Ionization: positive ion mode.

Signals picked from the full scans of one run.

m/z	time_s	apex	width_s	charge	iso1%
345.898	1099	3.6e1	9	-	-
379.834	1099	6.7e1	36	-	-
378.836	1100	6.4e1	11	-	-
156.969	1100	4.1e1	11	-	-
284.841	1100	2.3e1	8	-	-
253.855	1100	8.3e1	4	-	-
261.854	1100	7.2e1	8	-	-
339.809	1100	5.8e1	13	-	-
443.766	1100	4.1e1	4	-	-
142.992	1100	4.0e1	7	-	-
294.869	1100	3.9e1	4	-	-
344.811	1100	3.2e1	3	-	-
250.854	1100	2.4e1	8	-	-
609.621	1101	2.8e1	5	-	-
596.629	1101	2.7e1	5	-	-
183.962	1101	2.7e1	6	-	-
114.960	1101	1.0e2	13	-	-
388.835	1101	5.4e1	7	-	-
147.932	1101	4.7e1	4	-	-
444.745	1101	3.0e1	5	-	-
678.543	1101	2.7e1	4	-	-
101.506	1101	2.3e1	13	-	-
126.966	1102	3.5e1	13	-	-
347.893	1102	2.9e1	5	-	-
110.976	1102	2.5e1	10	-	-
138.973	1102	5.4e1	17	-	-
289.880	1102	4.3e1	7	-	-
304.848	1102	3.4e1	7	-	-
265.866	1102	2.4e1	7	-	-
488.739	1103	5.1e1	3	-	-
376.840	1103	4.2e1	3	-	-
386.834	1104	9.9e1	22	1	29
381.833	1104	8.0e1	22	-	-
291.880	1104	2.9e1	4	-	-
462.737	1104	2.5e1	4	-	-
401.744	1104	4.7e1	13	-	-
118.943	1104	4.2e1	12	-	-
404.752	1104	3.8e1	6	-	-
512.688	1104	2.3e1	6	-	-
386.836	1105	8.9e1	19	1	32
